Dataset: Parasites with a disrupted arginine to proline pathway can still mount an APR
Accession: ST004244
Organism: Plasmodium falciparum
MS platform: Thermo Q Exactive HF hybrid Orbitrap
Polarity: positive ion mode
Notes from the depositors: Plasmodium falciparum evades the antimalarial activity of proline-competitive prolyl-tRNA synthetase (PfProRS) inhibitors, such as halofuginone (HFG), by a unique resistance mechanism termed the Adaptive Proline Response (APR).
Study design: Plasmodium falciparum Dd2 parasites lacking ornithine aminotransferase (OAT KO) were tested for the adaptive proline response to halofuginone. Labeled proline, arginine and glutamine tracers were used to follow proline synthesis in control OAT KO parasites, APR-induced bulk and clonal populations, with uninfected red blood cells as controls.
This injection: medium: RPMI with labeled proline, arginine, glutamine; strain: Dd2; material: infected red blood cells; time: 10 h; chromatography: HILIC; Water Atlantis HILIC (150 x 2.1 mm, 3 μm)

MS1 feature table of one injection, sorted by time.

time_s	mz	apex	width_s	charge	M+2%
26	100.075	3.3e6	1	1	-
26	84.055	2.9e6	1	-	-
26	196.169	2.8e6	1	1	-
26	212.074	2.5e6	1	1	20
26	161.082	2.2e6	1	1	-
26	179.092	2.1e6	1	-	-
26	77.038	1.7e6	1	1	-
26	81.045	1.4e6	1	-	-
26	107.060	1.2e6	1	-	-
26	112.063	1.2e6	1	-	-
26	135.079	9.6e5	1	-	-
26	120.056	5.2e5	1	-	-
26	219.047	4.1e5	1	1	-
26	170.027	3.9e5	1	-	-
26	95.049	3.9e5	1	-	-
26	176.105	3.9e5	1	-	-
27	100.075	1.2e6	2	-	-
28	124.087	8.4e5	1	-	-
28	123.079	2.0e6	1	-	-
28	141.000	2.5e6	1	1	-
28	194.154	1.7e6	1	1	-
28	171.149	1.3e6	1	1	-
28	87.091	8.5e5	1	-	-
28	111.092	4.9e5	1	-	-
29	173.201	8.1e5	1	-	-
29	202.235	4.6e5	1	-	-
29	141.000	2.8e6	2	1	6
29	231.116	1.9e6	2	1	5
29	118.065	1.4e6	1	1	-
29	77.038	1.0e6	2	1	-
29	195.087	8.8e5	1	-	-
29	212.074	7.3e5	2	-	-
29	210.058	4.7e5	1	-	-
29	100.112	2.3e6	2	-	-
29	118.123	1.5e6	1	-	-
29	279.093	9.0e5	16	1	-
29	215.089	8.6e5	2	-	-
29	163.133	5.7e5	9	1	-
29	171.185	1.1e6	1	-	-
30	173.201	9.7e5	1	-	-
